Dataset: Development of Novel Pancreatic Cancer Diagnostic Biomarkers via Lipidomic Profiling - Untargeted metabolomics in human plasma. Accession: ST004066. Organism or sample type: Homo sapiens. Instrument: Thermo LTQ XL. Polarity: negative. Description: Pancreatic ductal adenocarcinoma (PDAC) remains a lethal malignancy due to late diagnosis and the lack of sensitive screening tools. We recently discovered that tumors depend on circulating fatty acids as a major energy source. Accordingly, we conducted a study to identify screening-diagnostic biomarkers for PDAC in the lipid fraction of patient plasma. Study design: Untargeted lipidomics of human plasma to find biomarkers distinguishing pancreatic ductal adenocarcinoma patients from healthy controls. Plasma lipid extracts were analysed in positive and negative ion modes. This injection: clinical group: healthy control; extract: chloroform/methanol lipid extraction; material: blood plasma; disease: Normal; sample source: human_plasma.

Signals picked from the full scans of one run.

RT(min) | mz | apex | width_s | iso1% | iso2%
6.79 | 747.6 | 2.3e5 | 8 | 47 | 11
6.88 | 850.6 | 7.6e4 | 8 | 52 | -
6.95 | 313.3 | 1.4e4 | 12 | - | -
6.97 | 138.0 | 2.3e4 | 16 | - | -
6.97 | 293.2 | 1.3e4 | 4 | - | -
6.97 | 131.1 | 1.3e4 | 11 | - | -
7.00 | 250.1 | 1.3e5 | 34 | 16 | -
7.00 | 582.5 | 1.7e4 | 3 | - | -
7.01 | 826.6 | 8.0e4 | 7 | 46 | -
7.16 | 802.6 | 1.4e5 | 12 | - | -
7.21 | 803.6 | 6.2e4 | 12 | 26 | -
7.28 | 828.6 | 5.2e4 | 9 | 47 | -
7.32 | 201.1 | 4.6e4 | 4 | - | -
7.33 | 173.1 | 7.8e4 | 9 | - | -
7.33 | 187.1 | 5.1e4 | 9 | - | -
7.33 | 229.2 | 4.5e4 | 8 | - | -
7.33 | 243.2 | 3.6e4 | 25 | - | -
7.33 | 215.2 | 3.5e4 | 6 | - | -
7.33 | 159.1 | 3.5e4 | 8 | - | -
7.33 | 138.0 | 3.2e4 | 6 | - | -
7.33 | 145.1 | 2.9e4 | 9 | - | -
7.33 | 293.2 | 2.2e4 | 9 | - | -
7.33 | 239.1 | 1.9e4 | 13 | - | -
7.33 | 131.1 | 1.8e4 | 9 | - | -
7.41 | 852.6 | 1.8e4 | 3 | - | -
7.46 | 722.5 | 1.0e5 | 5 | 45 | -
7.47 | 285.2 | 3.5e4 | 9 | - | -
7.47 | 327.3 | 3.2e4 | 16 | - | -
7.48 | 395.4 | 6.6e4 | 10 | - | -
7.48 | 381.4 | 6.1e4 | 10 | - | -
7.48 | 409.4 | 6.0e4 | 10 | - | -
7.48 | 423.4 | 4.9e4 | 10 | - | -
7.48 | 299.3 | 3.8e4 | 22 | - | -
7.48 | 437.4 | 3.8e4 | 9 | - | -
7.48 | 313.3 | 3.6e4 | 16 | - | -
7.48 | 367.4 | 3.1e4 | 7 | - | -
7.48 | 115.9 | 2.6e4 | 5 | - | -
7.48 | 439.4 | 2.4e4 | 6 | - | -
7.49 | 355.3 | 3.5e4 | 11 | - | -
7.49 | 341.3 | 3.4e4 | 13 | - | -
7.49 | 453.4 | 3.4e4 | 7 | - | -
7.51 | 229.2 | 3.7e4 | 15 | - | -
7.51 | 451.4 | 3.1e4 | 7 | - | -
7.51 | 369.3 | 2.6e4 | 8 | - | -
7.52 | 113.0 | 9.2e5 | 8 | - | -
7.52 | 748.5 | 1.2e5 | 7 | 47 | -
7.53 | 257.2 | 3.5e4 | 22 | - | -
7.54 | 271.2 | 3.7e4 | 28 | - | -
7.54 | 130.0 | 3.3e4 | 5 | - | -
7.54 | 139.0 | 2.4e4 | 4 | - | -
7.56 | 698.5 | 5.4e4 | 4 | - | -
7.58 | 187.1 | 3.7e4 | 28 | - | -
7.58 | 181.0 | 3.0e4 | 8 | - | -
7.58 | 215.1 | 2.7e4 | 3 | - | -
7.63 | 293.2 | 1.9e4 | 8 | - | -
7.64 | 201.1 | 4.1e4 | 11 | - | -
7.64 | 243.2 | 3.6e4 | 25 | - | -
7.66 | 138.0 | 2.8e4 | 10 | - | -
7.71 | 775.6 | 3.4e4 | 7 | 43 | -
7.77 | 778.6 | 1.5e4 | 4 | - | -
7.80 | 878.6 | 1.8e4 | 6 | - | -
7.83 | 115.9 | 7.8e3 | 5 | - | -
7.84 | 805.6 | 4.6e4 | 11 | - | -
7.88 | 804.6 | 1.0e5 | 11 | - | -
7.88 | 806.6 | 1.2e4 | 7 | - | -
8.00 | 854.6 | 4.0e4 | 9 | 54 | -
8.06 | 293.2 | 1.5e4 | 10 | - | -
8.06 | 327.3 | 1.4e4 | 15 | - | -
8.11 | 250.1 | 1.4e5 | 53 | - | -
8.20 | 830.6 | 1.1e5 | 15 | 48 | 13
8.24 | 251.1 | 2.1e4 | 39 | - | -
8.34 | 173.1 | 9.2e4 | 6 | - | -
8.35 | 201.1 | 5.3e4 | 11 | - | -
8.35 | 243.2 | 3.7e4 | 15 | - | -
8.35 | 215.2 | 3.7e4 | 11 | - | -
8.42 | 173.1 | 1.1e5 | 6 | - | -
8.42 | 215.2 | 4.3e4 | 8 | - | -
8.46 | 243.2 | 4.6e4 | 18 | - | -
8.47 | 327.3 | 2.6e4 | 52 | - | -
8.47 | 181.0 | 2.3e4 | 10 | - | -
8.47 | 355.3 | 1.8e4 | 7 | - | -
8.48 | 750.5 | 1.9e4 | 4 | - | -
8.60 | 215.2 | 4.0e4 | 7 | - | -
8.65 | 138.0 | 3.1e4 | 289 | - | -
8.66 | 145.1 | 4.7e4 | 52 | - | -
8.68 | 215.2 | 4.7e4 | 5 | - | -
8.70 | 173.1 | 1.4e5 | 17 | - | -
8.70 | 313.3 | 2.9e4 | 50 | - | -
8.70 | 131.1 | 2.7e4 | 54 | - | -
8.74 | 187.1 | 7.7e4 | 49 | - | -
8.74 | 201.1 | 6.7e4 | 34 | - | -
8.74 | 229.2 | 6.1e4 | 50 | - | -
8.74 | 215.2 | 5.3e4 | 3 | - | -
8.74 | 159.1 | 5.0e4 | 51 | - | -
8.74 | 271.2 | 3.9e4 | 50 | - | -
8.74 | 187.1 | 3.8e4 | 49 | - | -
8.74 | 181.0 | 3.5e4 | 27 | - | -
8.74 | 103.0 | 2.7e4 | 16 | - | -
8.74 | 293.2 | 2.6e4 | 51 | - | -
8.77 | 243.2 | 5.1e4 | 13 | - | -
8.77 | 139.0 | 1.9e4 | 5 | - | -
8.85 | 173.1 | 1.1e5 | 4 | - | -
8.85 | 215.2 | 4.4e4 | 11 | - | -
8.94 | 803.6 | 4.0e4 | 10 | 49 | -
9.00 | 243.2 | 4.3e4 | 14 | - | -
9.01 | 201.1 | 5.5e4 | 9 | - | -
9.09 | 251.1 | 1.7e4 | 11 | - | -
9.10 | 832.6 | 2.8e4 | 12 | - | -
9.10 | 829.6 | 2.2e4 | 12 | - | -
9.16 | 830.6 | 1.3e4 | 4 | - | -
9.22 | 855.7 | 3.5e4 | 13 | 52 | -
9.23 | 169.0 | 2.1e4 | 34 | - | -
9.34 | 173.1 | 1.1e5 | 10 | - | -
9.34 | 201.1 | 5.8e4 | 4 | - | -
9.34 | 215.2 | 4.6e4 | 20 | - | -
9.36 | 243.2 | 4.6e4 | 5 | - | -
9.37 | 341.3 | 2.1e4 | 8 | - | -
9.47 | 243.2 | 4.7e4 | 12 | - | -
9.47 | 313.3 | 2.7e4 | 72 | - | -
9.61 | 175.0 | 2.4e4 | 14 | - | -
9.61 | 157.0 | 2.3e4 | 28 | - | -
9.62 | 243.2 | 4.6e4 | 6 | - | -
9.65 | 215.2 | 4.1e4 | 8 | - | -
9.77 | 201.1 | 5.8e4 | 5 | - | -
9.77 | 215.2 | 4.2e4 | 6 | - | -
9.90 | 215.2 | 4.3e4 | 16 | - | -
10.09 | 181.0 | 6.2e4 | 63 | - | -
10.09 | 201.1 | 5.9e4 | 23 | - | -
10.09 | 243.2 | 5.2e4 | 32 | - | -
10.09 | 249.0 | 5.2e4 | 38 | - | -
10.09 | 257.2 | 5.1e4 | 72 | - | -
10.09 | 285.2 | 3.6e4 | 72 | - | -
10.09 | 293.2 | 2.8e4 | 70 | - | -
10.09 | 327.3 | 2.5e4 | 68 | - | -
10.20 | 201.1 | 4.3e4 | 4 | - | -
10.28 | 103.0 | 5.0e4 | 63 | - | -
10.28 | 130.0 | 4.8e4 | 39 | - | -
10.28 | 215.2 | 3.7e4 | 7 | - | -
10.28 | 139.0 | 2.4e4 | 55 | - | -
10.30 | 243.2 | 4.0e4 | 10 | - | -
10.30 | 175.0 | 3.1e4 | 34 | - | -
10.37 | 215.2 | 3.6e4 | 7 | - | -
10.38 | 131.1 | 1.6e4 | 7 | - | -
10.49 | 857.7 | 3.4e4 | 14 | 57 | -
10.49 | 831.7 | 2.9e4 | 13 | 50 | -
10.56 | 91.0 | 1.6e4 | 10 | - | -
10.63 | 215.1 | 3.5e4 | 8 | - | -
10.67 | 243.2 | 4.1e4 | 5 | - | -
10.68 | 201.1 | 5.0e4 | 3 | - | -
10.68 | 293.2 | 2.2e4 | 21 | - | -
10.68 | 327.3 | 2.2e4 | 19 | - | -
10.73 | 215.2 | 4.5e4 | 23 | - | -
10.73 | 131.1 | 1.9e4 | 7 | - | -
10.74 | 201.1 | 5.3e4 | 21 | - | -
10.74 | 243.2 | 4.1e4 | 9 | - | -
10.93 | 243.2 | 4.1e4 | 12 | - | -
10.93 | 666.6 | 3.3e4 | 9 | - | -
10.94 | 656.6 | 3.6e4 | 9 | - | -
10.94 | 682.6 | 3.0e4 | 10 | - | -
10.96 | 692.6 | 2.5e4 | 8 | - | -
11.06 | 243.2 | 3.2e4 | 7 | - | -
11.19 | 215.2 | 3.9e4 | 33 | - | -
11.21 | 201.1 | 4.6e4 | 18 | - | -
11.21 | 243.2 | 3.8e4 | 14 | - | -
11.32 | 105.0 | 2.3e4 | 25 | - | -
11.36 | 243.2 | 4.2e4 | 9 | - | -
11.36 | 682.6 | 2.7e4 | 7 | - | -
11.36 | 238.9 | 2.6e4 | 28 | - | -
11.36 | 293.2 | 2.6e4 | 60 | - | -
11.36 | 157.0 | 2.5e4 | 35 | - | -
11.47 | 201.1 | 4.3e4 | 5 | - | -
11.57 | 201.1 | 5.1e4 | 6 | - | -
11.57 | 243.2 | 4.4e4 | 11 | - | -
11.57 | 187.1 | 3.8e4 | 147 | - | -
11.57 | 327.3 | 2.2e4 | 15 | - | -
11.68 | 243.2 | 3.9e4 | 19 | - | -
11.99 | 670.6 | 3.3e4 | 12 | - | -
12.05 | 238.9 | 3.2e4 | 50 | - | -
12.05 | 170.9 | 2.4e4 | 23 | - | -
12.06 | 293.2 | 2.3e4 | 8 | - | -
12.29 | 105.0 | 2.6e4 | 49 | - | -
12.30 | 119.9 | 2.7e4 | 26 | - | -
12.41 | 139.0 | 3.5e4 | 94 | - | -
12.42 | 215.2 | 3.9e4 | 62 | - | -
12.46 | 293.2 | 2.5e4 | 44 | - | -
12.47 | 201.1 | 4.9e4 | 55 | - | -
12.47 | 243.2 | 4.3e4 | 41 | - | -
12.55 | 201.1 | 4.8e4 | 4 | - | -
12.55 | 215.2 | 4.3e4 | 5 | - | -
12.59 | 243.2 | 5.4e4 | 22 | - | -
12.66 | 215.2 | 4.4e4 | 9 | - | -
12.66 | 299.3 | 3.5e4 | 390 | - | -
12.66 | 159.1 | 3.3e4 | 120 | - | -
12.66 | 313.3 | 3.2e4 | 151 | - | -
12.66 | 327.3 | 2.7e4 | 31 | - | -
12.95 | 243.2 | 4.1e4 | 15 | - | -
13.15 | 684.6 | 1.2e5 | 13 | 44 | 27
13.15 | 694.6 | 5.3e4 | 14 | 47 | -
13.15 | 243.2 | 3.4e4 | 3 | - | -
13.15 | 711.6 | 3.2e4 | 9 | - | -
